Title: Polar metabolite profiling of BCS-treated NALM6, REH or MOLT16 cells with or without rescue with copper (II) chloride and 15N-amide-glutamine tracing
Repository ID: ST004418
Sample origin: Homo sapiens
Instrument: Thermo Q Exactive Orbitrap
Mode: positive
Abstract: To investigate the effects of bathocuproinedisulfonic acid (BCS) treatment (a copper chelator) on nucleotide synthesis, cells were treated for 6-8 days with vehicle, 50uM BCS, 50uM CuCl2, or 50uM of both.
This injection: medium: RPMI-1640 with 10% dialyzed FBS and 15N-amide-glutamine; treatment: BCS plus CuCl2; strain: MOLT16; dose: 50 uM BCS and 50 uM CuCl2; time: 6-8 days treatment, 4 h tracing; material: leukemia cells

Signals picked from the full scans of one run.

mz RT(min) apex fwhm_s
171.077 12.38 1.2e5 11
131.053 12.38 9.3e4 6
385.047 12.38 9.3e4 14
252.992 12.38 8.4e4 15
147.077 12.38 8.3e4 44
457.303 12.38 7.3e4 133
617.945 12.38 6.9e4 35
507.055 12.40 1.9e5 27
209.003 12.40 6.1e4 12
362.082 12.43 3.0e5 14
606.085 12.43 1.5e5 15
474.100 12.43 6.8e4 14
461.104 12.45 1.9e5 18
501.097 12.45 6.5e4 20
546.989 12.48 1.4e5 20
522.988 12.48 6.6e4 18
505.960 12.51 7.3e5 20
507.110 12.51 1.4e5 39
527.942 12.51 1.2e5 20
529.038 12.51 7.3e4 29
298.186 12.53 7.6e4 29
342.042 12.56 1.5e5 17
335.071 12.56 8.0e4 20
529.083 12.56 6.9e4 30
353.002 12.56 6.0e4 20
359.057 12.61 3.2e5 87
248.040 12.61 3.1e5 14
271.005 12.61 1.9e5 14
266.050 12.61 1.7e5 17
249.024 12.61 1.2e5 15
306.092 12.61 1.0e5 12
286.979 12.61 8.2e4 15
361.039 12.63 3.4e5 18
383.021 12.63 3.4e5 17
400.087 12.63 1.4e5 15
292.987 12.63 8.3e4 15
398.994 12.63 6.0e4 14
378.065 12.66 2.0e5 21
284.059 12.66 1.3e5 65
328.074 12.66 1.1e5 14
280.113 12.66 8.0e4 15
370.075 12.66 6.9e4 17
189.160 12.68 5.7e5 21
403.060 12.68 1.7e5 15
493.095 12.68 1.1e5 33
425.043 12.68 1.1e5 14
414.063 12.68 5.9e4 15
392.081 12.71 1.1e5 18
304.022 12.73 1.6e5 21
232.042 12.73 8.8e4 30
424.101 12.76 3.1e5 12
402.086 12.76 2.7e5 18
284.991 12.76 2.1e5 17
345.049 12.76 1.7e5 18
320.000 12.76 1.3e5 21
362.036 12.76 1.1e5 17
442.958 12.76 6.9e4 14
407.042 12.78 2.8e5 26
464.940 12.78 1.9e5 17
234.077 12.78 1.5e5 26
463.071 12.78 1.4e5 18
259.938 12.78 1.3e5 18
483.973 12.78 1.2e5 17
480.098 12.81 4.1e5 18
333.092 12.81 2.1e5 15
485.053 12.81 2.1e5 18
369.248 12.81 1.6e5 27
343.026 12.81 9.9e4 24
302.242 12.81 9.8e4 192
397.087 12.81 7.6e4 27
112.051 12.81 6.0e4 58
321.044 12.83 1.0e5 30
376.047 12.83 6.1e4 33
70.065 12.83 6.1e4 21
510.122 12.83 5.9e4 14
334.076 12.86 2.4e5 17
115.087 12.88 3.0e5 18
383.936 12.91 6.1e4 12
511.092 12.93 8.0e4 27
250.038 12.96 6.3e4 26
185.092 13.01 2.6e5 6
249.108 13.01 2.3e5 6
131.047 13.01 2.1e5 6
231.097 13.01 2.0e5 6
258.109 13.01 1.9e5 8
321.091 13.01 1.4e5 6
180.972 13.01 1.2e5 26
171.077 13.01 7.8e4 8
263.087 13.01 6.0e4 12
162.962 13.03 2.8e5 29
184.944 13.03 1.6e5 32
446.094 13.03 1.0e5 18
536.008 13.03 6.0e4 30
253.103 13.06 3.2e5 35
339.054 13.09 1.3e5 15
223.020 13.09 6.4e4 26
321.964 13.14 7.2e4 21
563.976 13.16 2.3e5 20
405.008 13.16 7.7e4 15
585.959 13.16 6.0e4 24
545.967 13.19 5.9e5 20
586.993 13.19 3.3e5 18
567.945 13.19 1.6e5 21
562.992 13.19 1.4e5 20
598.068 13.19 8.8e4 14
327.033 13.19 8.1e4 15
171.029 13.19 7.8e4 17
153.018 13.19 6.4e4 17
380.081 13.21 8.5e5 15
345.044 13.21 5.8e5 15
401.010 13.21 4.9e5 17
407.019 13.21 1.7e5 17
386.071 13.21 1.3e5 15
482.114 13.21 1.2e5 14
317.049 13.21 1.1e5 15
278.134 13.21 8.2e4 34
605.005 13.21 7.4e4 18
466.118 13.21 7.2e4 12
421.108 13.21 6.9e4 14
358.076 13.21 6.7e4 15
385.060 13.24 7.3e4 18
243.157 13.24 6.8e4 21
988.585 13.26 6.5e4 30
347.071 13.29 8.8e5 14
369.052 13.29 2.6e5 14
152.057 13.29 1.2e5 82
286.055 13.29 1.1e5 18
368.081 13.29 1.0e5 21
513.120 13.29 1.0e5 14
518.075 13.29 6.6e4 14
373.036 13.31 9.1e4 20
161.129 13.36 3.9e5 21
144.102 13.36 1.9e5 24
520.105 13.39 3.3e5 20
542.086 13.39 6.3e4 14
393.003 13.44 1.4e5 17
525.084 13.44 6.0e4 21
366.065 13.47 8.2e5 18
371.021 13.47 4.6e5 17
348.055 13.49 1.6e5 17
331.028 13.49 1.4e5 17
370.037 13.52 7.7e4 15
188.176 13.59 1.0e5 111
440.094 13.59 6.0e4 20
301.054 13.65 6.0e4 15
172.982 13.67 1.2e5 21
234.982 13.72 2.4e5 15
256.964 13.72 8.0e4 17
539.100 13.82 6.7e4 18
347.071 13.85 3.4e5 17
714.723 13.85 9.8e4 12
369.052 13.85 9.2e4 17
714.639 13.87 6.3e4 43
367.133 13.90 8.3e5 12
366.039 13.90 6.3e5 17
385.071 13.90 1.1e5 14
422.035 13.90 7.0e4 12
380.128 13.90 6.9e4 11
441.134 13.90 5.9e4 12
304.065 13.93 7.1e5 14
665.127 13.93 5.6e5 9
276.070 13.93 2.5e5 14
194.045 13.93 2.1e5 14
286.055 13.93 1.9e5 14
258.060 13.93 1.6e5 12
212.056 13.93 1.5e5 14
474.085 13.93 1.5e5 60
687.106 13.93 9.1e4 9
407.053 13.93 8.7e4 15
464.004 13.93 6.8e4 14
124.041 13.93 6.1e4 69
246.181 13.95 7.8e5 21
388.021 13.95 1.9e5 15
468.182 13.95 1.0e5 12
476.196 13.95 9.5e4 11
382.013 13.95 9.3e4 14
84.081 13.98 1.2e5 23
828.087 13.98 7.7e4 38
621.190 14.00 7.1e4 31
129.102 14.03 1.9e5 27
90.095 14.03 1.3e5 21
403.047 14.03 1.1e5 23
154.130 14.03 8.6e4 18
993.705 14.03 6.9e4 93
621.315 14.03 6.5e4 90
136.100 14.05 1.2e5 21
443.094 14.05 8.9e4 18
199.091 14.08 2.0e5 20
203.103 14.08 1.8e5 50
191.077 14.08 1.5e5 20
169.095 14.08 1.1e5 18
157.170 14.08 7.3e4 110
154.124 14.10 2.4e5 21
177.109 14.10 1.6e5 20
507.055 14.23 8.4e4 21
266.172 14.23 7.0e4 69
70.065 14.38 1.4e5 9
155.107 14.41 7.5e4 418
993.504 14.41 6.8e4 119
580.955 14.41 5.9e4 14
621.441 14.43 8.0e4 29
828.253 14.43 6.2e4 17
175.108 14.46 1.4e5 15
709.931 14.46 1.2e5 85
175.111 14.48 5.7e5 9
366.065 14.48 2.2e5 18
371.020 14.48 1.3e5 18
175.134 14.48 8.8e4 30
393.003 14.48 6.5e4 15
279.092 14.48 6.0e4 418
130.098 14.51 7.7e5 11
88.076 14.51 6.4e5 9
175.129 14.51 2.2e5 27
75.075 14.51 7.5e4 9
175.113 14.54 5.7e5 14
185.119 14.54 1.7e5 11
238.115 14.54 1.6e5 21
175.132 14.54 1.1e5 21
185.135 14.54 1.0e5 30
124.041 14.54 7.8e4 290
349.039 14.54 6.7e4 29
175.111 14.56 7.2e5 17
253.096 14.56 1.9e5 27
157.109 14.56 1.4e5 23
710.217 14.56 9.9e4 17
131.129 14.56 6.3e4 21
179.091 14.59 1.6e5 20
710.074 14.59 1.3e5 97
710.360 14.59 1.3e5 18
72.081 14.59 7.9e4 109
74.024 14.59 6.8e4 20
149.060 14.59 6.5e4 379
254.092 14.59 6.5e4 15
381.220 14.59 6.3e4 14
87.079 14.59 5.9e4 23
219.083 14.61 7.1e5 21
207.109 14.61 3.9e5 21
371.211 14.61 1.5e5 14
219.109 14.61 1.0e5 24
175.180 14.61 1.0e5 21
349.229 14.61 9.8e4 12
259.074 14.61 9.0e4 21
391.051 14.61 8.4e4 26
175.104 14.61 7.9e4 20
175.144 14.61 7.8e4 15
175.136 14.61 6.4e4 17
70.065 14.64 4.9e5 26
184.130 14.64 3.5e5 26
185.119 14.64 1.8e5 26
709.788 14.64 1.5e5 17
175.106 14.64 1.4e5 29
185.121 14.64 1.3e5 17
235.056 14.64 1.1e5 24
241.064 14.64 7.7e4 20
175.182 14.64 7.5e4 12
122.085 14.64 6.8e4 20
428.035 14.64 6.7e4 18
297.134 14.64 6.2e4 128
180.075 14.64 5.9e4 21
131.101 14.64 5.9e4 18
184.124 14.66 9.1e5 26
175.127 14.66 5.8e5 27
116.071 14.66 2.8e5 30
138.106 14.66 2.3e5 14
167.104 14.66 2.0e5 26
187.132 14.66 9.8e4 23
393.193 14.66 7.4e4 14
118.065 14.66 6.8e4 41
185.136 14.69 1.6e5 18
175.090 14.69 1.1e5 500
213.075 14.69 1.1e5 21
172.142 14.69 9.4e4 370
237.080 14.69 8.7e4 24
73.063 14.69 8.0e4 26
229.091 14.71 1.9e5 21
75.076 14.71 1.1e5 21
384.294 14.71 6.1e4 326
186.134 14.74 1.0e5 26
218.186 14.76 1.6e5 120
198.149 14.76 9.3e4 482
101.071 14.79 6.7e5 77
119.090 14.79 7.2e4 418
315.173 14.86 1.5e5 337
521.065 14.86 1.5e5 20
313.142 14.89 9.0e4 328
159.077 15.14 6.4e4 48
391.959 15.19 8.7e4 286
142.948 15.19 6.2e4 238
403.043 15.45 9.8e4 17
407.998 15.48 5.9e4 15
246.000 15.66 8.1e4 139
434.955 15.79 9.6e4 20
230.027 15.79 8.8e4 190
456.938 15.81 2.6e5 23
430.000 15.81 1.3e5 20
478.920 15.84 7.2e4 18
129.066 15.94 6.8e4 113
147.077 16.15 6.2e4 128
276.195 16.20 1.5e5 517
207.098 16.28 8.5e4 40
396.914 16.38 1.1e5 225
382.875 16.38 9.8e4 244
798.995 16.43 1.0e5 28
89.071 16.51 1.1e5 247
236.124 16.56 3.1e5 34
206.114 16.58 1.9e5 32
165.068 16.79 6.1e4 285
88.076 16.84 8.1e5 283
162.088 16.97 7.0e4 51
230.175 17.08 7.0e4 420
180.045 17.13 7.7e4 248
172.134 17.15 2.5e5 564
400.886 17.15 1.3e5 233
322.909 17.18 1.5e5 239
327.007 17.18 1.4e5 423
289.247 17.18 1.2e5 97
177.101 17.18 7.4e4 33
163.039 17.18 6.3e4 87
278.902 17.28 9.1e4 230
304.898 17.31 1.3e5 242
177.087 17.33 1.7e5 33
233.967 17.36 7.4e4 152
145.061 17.41 6.2e4 39
164.103 17.54 5.6e5 68
452.880 17.72 1.6e5 167
221.017 17.72 9.5e4 217
311.944 17.75 1.0e5 209
378.899 17.77 1.3e5 183
274.993 17.77 1.3e5 210
257.967 17.77 6.5e4 176
351.936 17.90 2.5e5 173
346.981 17.90 7.9e4 200
218.936 17.90 7.3e4 224
375.936 17.93 2.1e5 227
393.946 17.93 7.1e4 136
334.960 17.93 6.4e4 193
280.983 17.95 8.8e4 223
198.001 17.98 1.2e5 183
256.983 18.00 1.1e5 200
244.932 18.08 1.1e5 270
315.969 18.08 5.9e4 113
273.959 18.11 1.1e5 138
197.017 18.18 1.6e5 192
122.007 18.18 1.3e5 220
418.892 18.21 8.6e4 107
274.943 18.21 7.1e4 112
440.942 18.24 1.1e5 42
141.051 18.24 7.1e4 258
135.077 18.29 9.7e4 29
297.959 18.42 2.1e5 159
140.959 18.44 8.6e4 227
203.956 18.44 7.0e4 73
162.929 18.44 6.7e4 122
438.840 18.49 1.2e5 104
119.040 18.52 1.0e5 119
374.902 18.55 4.4e5 135
143.040 18.55 3.4e5 245
161.050 18.55 1.3e5 176
422.866 18.57 1.2e5 76
360.863 18.57 6.3e4 42
144.928 18.60 6.2e5 57
344.891 18.60 7.9e4 152
75.055 18.60 6.7e4 241
296.925 18.62 2.5e5 53
266.914 18.62 9.8e4 53
219.983 18.62 6.0e4 110
186.944 18.65 3.9e5 45
202.922 18.65 1.6e5 40
362.897 18.65 1.2e5 15
268.893 18.65 9.6e4 20
164.930 18.65 8.5e4 50
400.856 18.65 7.8e4 23
300.896 18.65 6.5e4 20
226.937 18.68 2.7e5 14
250.891 18.68 1.8e5 15
290.883 18.68 1.7e5 12
218.949 18.68 1.2e5 23
202.934 18.68 9.9e4 31
322.878 18.68 6.5e4 8
186.912 18.68 6.3e4 23
464.843 18.70 1.7e5 9
398.871 18.70 1.3e5 11
308.885 18.70 8.4e4 15
462.820 18.70 8.4e4 8
374.856 18.70 8.0e4 11
396.847 18.70 8.0e4 11
546.795 18.70 6.8e4 8
570.808 18.73 1.1e5 9
676.767 18.73 7.7e4 9
531.817 18.75 6.5e4 9
147.169 18.78 1.1e5 198
219.174 18.78 7.5e4 397
199.145 18.80 1.2e5 507
120.089 18.80 6.8e4 164
184.181 18.83 1.0e5 503
331.001 18.83 6.8e4 11
228.232 18.85 9.8e4 470
157.134 18.85 7.2e4 414
162.953 18.88 9.6e4 7
877.742 18.88 7.7e4 7
